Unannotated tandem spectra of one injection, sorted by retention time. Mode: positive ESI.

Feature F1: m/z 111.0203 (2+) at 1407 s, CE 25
{"mzs": [60.713,69.045,87.004,88.004,88.503,90.948,96.009,97.009,97.346,98.487,98.512,98.640,99.512,100.011,105.290,106.015,108.517,111.020,113.964,115.964,116.962,116.972,117.523,120.025,130.924,131.534,131.974,133.974,138.980,139.988,154.990,156.990,166.521,173.547,176.317,202.078],
 "intensities": [5,59,65,17,14,7,31,100,6,6,73,6,38,12,6,35,70,48,56,46,5,17,7,7,5,8,39,30,7,8,22,17,5,24,5,15]}

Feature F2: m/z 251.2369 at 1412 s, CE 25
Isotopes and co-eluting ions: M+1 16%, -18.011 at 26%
{"mzs": [55.054,56.916,81.070,83.086,84.081,92.025,95.086,97.101,107.086,113.848,121.101,135.117,150.901,163.148,202.078,233.226,251.237],
 "intensities": [22,21,46,39,19,21,33,29,19,21,22,39,24,21,56,66,100]}

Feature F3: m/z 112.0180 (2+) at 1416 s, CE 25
{"mzs": [53.297,68.478,74.555,78.999,79.459,79.498,80.000,80.234,88.004,88.503,88.506,89.002,90.261,97.009,98.007,99.512,100.510,105.640,115.964,116.962,116.972,117.959,118.967,125.754,128.576,133.975,135.970,138.980,169.158,173.540,173.548,202.078],
 "intensities": [6,6,7,8,6,6,6,7,100,34,12,63,6,24,20,33,30,7,49,6,20,37,7,8,6,22,14,6,7,14,26,18]}

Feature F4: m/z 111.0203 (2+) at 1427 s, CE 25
{"mzs": [57.935,63.872,69.045,70.171,77.783,83.934,87.004,88.004,88.503,89.394,96.009,97.009,98.512,99.014,99.512,100.011,106.015,108.518,111.020,112.967,113.964,115.964,116.972,131.534,131.974,133.975,134.630,134.973,138.980,139.987,154.990,156.991,173.546,185.922,202.078],
 "intensities": [6,5,45,5,5,6,60,18,18,6,28,100,62,10,39,19,21,79,42,5,46,42,14,15,41,30,5,8,6,8,16,16,9,7,13]}

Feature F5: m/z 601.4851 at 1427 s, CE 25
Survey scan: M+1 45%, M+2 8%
{"mzs": [84.933,125.969,150.927,150.939,150.959,150.969,194.997,197.012,198.991,202.078,213.007,214.986,229.002,230.000,232.996,247.012,267.090,270.243,271.246,281.106,283.085,286.216,297.101,299.080,313.155,314.159,421.755,558.506],
 "intensities": [5,7,7,7,6,5,6,18,12,14,38,29,100,8,9,12,17,5,5,22,9,6,14,12,7,7,5,6]}

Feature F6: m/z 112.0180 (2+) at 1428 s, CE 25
{"mzs": [55.367,59.064,88.503,97.009,97.508,98.007,99.512,100.011,100.510,106.015,107.013,108.517,109.515,112.018,115.964,116.972,117.959,118.967,120.026,131.350,131.534,133.975,134.972,135.970,139.988,148.888,151.004,156.991,165.724,173.545,192.211,197.145,202.078,214.304],
 "intensities": [9,11,50,100,21,69,35,48,50,21,14,59,65,25,70,19,47,16,14,10,23,37,18,13,14,12,11,11,13,28,10,14,23,11]}

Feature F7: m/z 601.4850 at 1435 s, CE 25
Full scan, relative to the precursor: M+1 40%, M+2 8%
{"mzs": [197.011,202.078,213.007,214.986,229.001,230.003,232.996,236.023,238.002,247.012,252.017,267.090,271.301,281.106,283.084,297.101,400.047,531.589,601.486],
 "intensities": [6,5,8,7,25,3,4,3,3,5,4,6,2,6,4,4,2,2,100]}

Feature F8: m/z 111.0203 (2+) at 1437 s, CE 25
{"mzs": [54.865,55.054,63.386,69.045,70.847,77.999,78.999,87.004,87.506,88.004,88.503,88.506,89.507,90.507,96.009,97.010,98.512,99.512,100.011,108.517,111.020,113.964,115.964,116.962,116.972,131.974,133.975,138.980,150.913,150.934,150.967,184.037,190.300,200.886,202.078,221.366],
 "intensities": [4,4,4,33,3,24,6,79,4,100,23,4,5,5,5,38,25,49,6,5,7,49,48,7,11,16,19,6,5,6,4,4,4,4,8,4]}

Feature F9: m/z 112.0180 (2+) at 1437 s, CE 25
{"mzs": [53.300,60.332,61.872,66.809,85.943,88.004,88.503,88.506,89.002,90.507,97.010,98.007,99.512,100.011,100.510,114.108,115.964,116.647,116.962,116.972,117.959,129.265,133.975,135.970,138.980,140.976,150.934,150.941,159.703,173.543,180.497,190.594,202.078],
 "intensities": [6,7,6,5,6,100,35,9,59,8,27,14,41,13,16,6,45,6,14,11,27,5,18,8,8,8,11,7,6,9,6,6,16]}

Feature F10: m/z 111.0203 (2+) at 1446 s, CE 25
{"mzs": [56.393,63.040,63.468,69.045,73.729,84.561,87.004,88.004,88.503,96.009,97.009,97.508,98.512,99.014,99.512,100.011,106.015,108.518,111.020,113.610,113.964,115.964,116.962,116.972,131.974,133.975,138.980,139.988,154.990,156.991,173.542,202.078],
 "intensities": [7,7,5,65,6,5,58,13,20,35,100,8,63,6,38,14,19,73,57,6,43,45,6,20,44,27,9,12,23,13,16,13]}

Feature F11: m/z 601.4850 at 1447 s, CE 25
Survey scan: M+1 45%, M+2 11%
{"mzs": [101.133,197.012,198.015,202.078,213.007,214.986,215.986,229.001,230.002,230.998,232.996,247.012,252.017,253.018,267.090,281.105,283.085,297.100,339.757,353.230,439.297,458.396],
 "intensities": [7,24,8,22,41,40,15,100,22,13,20,32,26,9,16,26,11,11,8,8,9,9]}

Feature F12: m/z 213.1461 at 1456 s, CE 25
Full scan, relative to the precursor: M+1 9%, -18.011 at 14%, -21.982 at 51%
{"mzs": [99.889,130.933,131.930,148.943,149.940,150.916,150.929,150.935,172.956,202.078,213.146],
 "intensities": [10,11,13,13,10,10,11,9,9,22,100]}

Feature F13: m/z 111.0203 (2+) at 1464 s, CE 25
{"mzs": [57.129,58.740,63.251,65.997,69.045,69.190,70.048,77.999,81.098,85.376,87.004,88.004,88.503,89.507,90.507,97.010,98.512,99.512,100.011,113.964,115.620,115.964,116.962,116.972,130.814,131.974,133.975,138.980,150.933,150.940,173.546,179.714,202.078],
 "intensities": [3,4,4,4,51,4,5,26,4,4,87,100,19,9,7,34,18,41,5,56,4,44,9,12,4,19,17,5,7,5,7,4,10]}

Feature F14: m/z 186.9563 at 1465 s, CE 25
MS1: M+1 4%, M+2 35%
{"mzs": [53.060,57.922,59.991,63.984,79.913,119.975,122.964,130.158,165.990],
 "intensities": [54,48,44,58,50,70,100,59,54]}

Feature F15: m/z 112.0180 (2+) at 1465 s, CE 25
{"mzs": [54.984,57.367,71.537,85.229,88.004,88.503,89.002,91.006,97.009,98.007,99.512,100.011,100.510,104.360,106.463,115.964,116.911,116.962,116.972,117.959,121.799,131.735,133.975,135.970,142.147,150.935,150.957,154.977,157.972,173.543,202.078],
 "intensities": [9,9,9,11,100,55,99,12,42,27,68,29,40,11,9,73,9,21,16,31,11,9,22,12,8,12,8,9,9,10,25]}

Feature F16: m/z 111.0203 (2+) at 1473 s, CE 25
{"mzs": [54.092,58.057,69.045,73.296,81.331,87.004,88.004,88.503,89.507,90.507,93.070,96.009,96.605,97.009,97.508,98.512,99.014,99.512,100.011,101.604,106.015,108.517,111.020,113.964,115.964,116.972,120.654,131.533,131.974,133.975,139.988,154.990,156.991,159.436,173.547,202.078],
 "intensities": [7,8,83,7,8,63,18,19,8,7,7,28,7,100,15,69,11,36,18,7,35,72,53,50,63,16,7,9,49,33,9,18,16,7,13,18]}

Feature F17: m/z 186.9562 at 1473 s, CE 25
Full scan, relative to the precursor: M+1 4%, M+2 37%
{"mzs": [119.975,121.966,126.082,130.159,145.042],
 "intensities": [100,76,82,84,73]}

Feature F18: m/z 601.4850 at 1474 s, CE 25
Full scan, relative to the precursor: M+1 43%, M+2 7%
{"mzs": [197.012,198.992,202.078,213.007,214.007,214.986,217.000,229.001,230.002,232.996,238.001,247.012,252.018,253.017,267.090,268.091,281.106,283.084,291.163,297.100,316.235,601.486],
 "intensities": [12,5,8,16,5,9,4,50,7,9,5,16,9,4,12,4,8,5,4,6,4,100]}

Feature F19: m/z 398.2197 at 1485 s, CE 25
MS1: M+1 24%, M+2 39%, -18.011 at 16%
{"mzs": [67.974,71.086,85.101,95.917,129.055,202.078,202.094,233.088,255.196,340.869,341.349,377.383,379.312],
 "intensities": [37,47,36,36,99,100,35,39,45,38,40,39,43]}

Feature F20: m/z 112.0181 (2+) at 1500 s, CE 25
{"mzs": [56.344,61.420,63.055,65.923,68.785,82.880,85.160,88.004,88.503,88.506,89.002,91.504,97.010,98.007,99.512,100.011,100.510,115.964,117.959,118.967,132.146,133.975,138.691,140.976,192.985,202.078,202.722,220.726],
 "intensities": [7,8,7,7,8,7,8,100,45,11,63,10,24,11,34,13,26,31,32,16,8,18,9,8,8,19,8,9]}

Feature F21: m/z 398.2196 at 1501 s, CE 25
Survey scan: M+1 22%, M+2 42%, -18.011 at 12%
{"mzs": [71.085,85.101,96.886,109.096,111.044,129.055,147.065,150.930,150.937,202.078,255.195,356.136,379.314],
 "intensities": [47,36,34,37,69,80,53,46,49,100,40,52,45]}

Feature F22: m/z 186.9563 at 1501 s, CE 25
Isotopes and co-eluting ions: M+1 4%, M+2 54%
{"mzs": [53.941,60.986,109.990,117.010,119.976,122.965,130.159],
 "intensities": [82,84,75,76,89,100,96]}

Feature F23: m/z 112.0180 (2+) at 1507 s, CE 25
{"mzs": [54.406,71.379,81.035,88.503,89.158,92.644,97.009,98.007,99.009,99.512,100.011,100.510,101.932,101.968,106.015,107.013,107.463,108.517,109.515,112.018,115.964,117.960,132.531,133.975,135.970,137.165,156.991,173.543,173.551,202.078],
 "intensities": [12,11,11,25,14,13,100,61,11,42,32,30,12,12,26,19,14,62,56,39,58,27,13,33,22,15,21,28,13,31]}

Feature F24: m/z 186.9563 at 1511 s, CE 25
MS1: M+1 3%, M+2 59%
{"mzs": [60.034,100.076,118.967,119.975,130.159,139.878,140.143,173.937,175.849,179.885],
 "intensities": [60,76,86,88,94,62,100,69,69,62]}

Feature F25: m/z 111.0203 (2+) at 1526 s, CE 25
{"mzs": [55.054,62.112,64.199,65.952,67.722,69.045,83.049,87.004,87.823,88.004,88.503,96.009,97.010,98.512,99.512,100.011,103.678,106.015,108.518,111.020,113.964,115.964,116.962,116.972,118.093,120.025,126.319,131.974,133.975,154.990,156.991,158.948,173.544,188.158,202.078],
 "intensities": [6,6,6,7,6,84,6,54,6,11,24,20,100,68,49,21,6,20,66,45,37,51,9,15,6,9,6,28,32,13,17,6,34,7,17]}

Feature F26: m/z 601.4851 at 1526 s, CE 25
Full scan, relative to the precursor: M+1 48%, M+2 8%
{"mzs": [131.992,159.201,197.012,198.991,202.078,213.007,214.006,214.986,229.001,230.002,230.981,232.996,247.012,252.017,252.719,267.090,281.106,283.085,297.101,299.080,301.732,345.838,358.245,380.926,435.277,601.488],
 "intensities": [3,4,21,8,10,32,5,30,100,12,8,7,11,7,3,19,24,12,16,13,4,4,4,3,5,8]}

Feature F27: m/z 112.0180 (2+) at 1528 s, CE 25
{"mzs": [55.823,60.520,66.940,78.467,86.288,87.294,88.004,88.192,88.503,88.506,89.002,97.009,97.211,98.007,99.171,99.512,100.011,100.510,102.726,115.964,116.972,117.960,118.967,120.263,120.604,126.077,127.704,133.975,135.970,137.328,138.801,150.932,150.942,161.772,196.008,202.078],
 "intensities": [9,9,9,8,8,8,100,9,59,16,61,34,8,25,10,42,15,32,9,49,15,36,10,9,8,9,8,19,16,9,9,10,9,9,9,22]}

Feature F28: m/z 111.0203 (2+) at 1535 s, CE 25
{"mzs": [53.521,63.511,68.050,69.045,71.262,77.946,77.999,81.224,84.887,86.199,87.004,88.004,88.503,89.507,90.507,90.948,97.009,98.512,99.512,100.011,108.518,113.964,115.964,116.962,116.972,125.054,131.974,133.975,136.472,138.980,144.102,173.547,202.078],
 "intensities": [6,6,6,62,5,5,15,5,6,6,65,100,40,10,9,7,25,16,52,16,8,44,57,10,19,6,25,20,6,10,6,9,15]}

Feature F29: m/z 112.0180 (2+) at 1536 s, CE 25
{"mzs": [57.728,62.108,80.379,86.280,88.503,89.486,97.009,98.007,99.512,100.011,100.510,106.015,107.013,107.514,108.517,109.515,109.705,112.018,115.964,116.962,116.972,117.959,120.035,129.839,131.534,133.975,135.970,144.128,202.078],
 "intensities": [13,12,12,13,27,12,100,56,43,29,17,16,21,16,88,55,15,47,56,18,18,45,14,13,18,39,18,15,32]}

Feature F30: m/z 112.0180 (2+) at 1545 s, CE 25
{"mzs": [56.481,58.684,59.074,60.264,63.054,79.498,86.205,88.004,88.503,89.002,94.651,97.009,98.007,99.512,100.510,115.964,116.962,116.972,117.959,133.975,134.973,135.970,173.545,185.297,186.568,202.078],
 "intensities": [9,9,10,9,11,14,9,100,36,78,11,26,20,44,33,48,15,16,40,21,14,13,12,11,10,25]}

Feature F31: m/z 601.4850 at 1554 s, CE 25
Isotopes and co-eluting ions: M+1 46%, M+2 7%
{"mzs": [160.151,197.012,198.991,202.078,213.007,214.007,214.986,215.986,222.007,229.001,230.001,230.981,231.017,232.996,236.023,238.002,247.012,248.012,248.992,252.018,253.016,267.090,281.106,282.107,283.085,297.100,298.099,299.079,306.102,317.091,322.094,392.185,406.297,449.294,517.722,532.865],
 "intensities": [3,16,9,8,35,4,27,3,6,100,10,4,5,19,6,8,27,4,8,20,4,17,28,4,15,17,3,12,3,4,4,3,3,3,4,3]}

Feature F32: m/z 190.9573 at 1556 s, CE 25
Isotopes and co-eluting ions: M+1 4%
{"mzs": [59.049,106.904,107.021,108.904,118.065,149.023,149.931,150.879,150.927,150.936,150.947,151.024,167.941],
 "intensities": [8,4,2,100,2,10,43,2,2,3,2,2,9]}

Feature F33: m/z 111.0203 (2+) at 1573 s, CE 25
{"mzs": [58.403,65.851,69.045,70.048,86.949,87.004,88.004,88.503,96.009,97.010,98.512,99.512,100.011,103.458,106.015,108.517,111.020,112.603,113.964,115.964,116.972,130.255,131.534,131.974,133.975,133.980,135.381,139.988,143.839,144.063,156.991,165.708,173.542,173.550,202.078,202.922],
 "intensities": [7,7,100,7,8,21,11,12,6,80,44,37,21,6,18,56,44,6,27,41,14,7,9,20,28,6,7,10,7,6,14,7,6,7,16,6]}

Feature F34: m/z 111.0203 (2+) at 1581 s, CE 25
{"mzs": [67.166,69.045,76.680,87.004,88.004,88.503,90.918,96.009,97.010,98.512,99.512,100.011,100.905,105.624,106.015,108.518,111.020,111.024,113.964,115.964,116.972,131.534,131.974,133.975,134.973,154.990,156.991,160.103,173.540,173.550,202.078,212.865,215.103,216.146],
 "intensities": [5,100,6,21,7,13,6,15,65,32,26,18,5,6,12,48,39,7,17,30,12,6,11,13,8,6,8,5,18,23,15,5,6,5]}

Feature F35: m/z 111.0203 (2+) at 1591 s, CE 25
{"mzs": [53.057,56.637,69.045,87.004,88.503,96.009,97.010,97.417,98.512,99.512,100.011,105.939,106.015,108.518,111.020,113.964,115.964,116.972,131.533,131.974,133.655,133.975,151.297,156.990,157.989,166.393,173.548,190.168,202.078],
 "intensities": [8,8,100,19,10,12,67,7,22,24,12,8,16,43,31,15,40,11,10,18,8,18,7,10,9,9,13,8,21]}

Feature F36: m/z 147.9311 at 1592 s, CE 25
{"mzs": [64.927,105.954,123.964,125.158],
 "intensities": [32,9,100,5]}

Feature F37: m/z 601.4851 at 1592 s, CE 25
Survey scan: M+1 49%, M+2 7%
{"mzs": [194.921,197.012,198.011,198.991,202.078,207.054,213.007,214.006,214.986,217.003,222.007,229.001,230.002,230.981,231.016,232.996,233.996,236.022,238.002,247.012,248.012,248.992,252.017,253.019,253.996,267.090,270.028,281.106,282.107,283.085,297.100,299.080,306.102,317.090,322.097,435.276],
 "intensities": [3,22,2,12,6,2,36,4,29,3,5,100,10,6,3,19,3,7,10,30,3,5,26,4,3,17,4,21,4,13,12,9,4,5,5,3]}

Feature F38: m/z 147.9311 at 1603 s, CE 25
{"mzs": [64.927,105.954,123.964],
 "intensities": [35,6,100]}

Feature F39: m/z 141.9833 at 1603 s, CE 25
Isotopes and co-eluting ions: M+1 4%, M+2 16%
{"mzs": [92.059,100.112,101.060,118.968],
 "intensities": [37,53,100,82]}

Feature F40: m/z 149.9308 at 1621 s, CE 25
{"mzs": [55.174,58.908,66.772,69.025,69.043,70.482,73.660,81.512,84.140,114.307,141.403],
 "intensities": [74,77,77,90,81,74,100,81,81,76,81]}

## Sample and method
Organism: Homo sapiens
MS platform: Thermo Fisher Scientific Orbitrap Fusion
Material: infant stool
Clinical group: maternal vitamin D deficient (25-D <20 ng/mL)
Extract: methanol
Sample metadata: sample source: Infant Stool MS Ionization; chromatography: Reversed phase; Phenomenex Luna C18 (100 mm x 1 mm, 3-micron, 100 angstrom Pore); vitamin d status: Low
Data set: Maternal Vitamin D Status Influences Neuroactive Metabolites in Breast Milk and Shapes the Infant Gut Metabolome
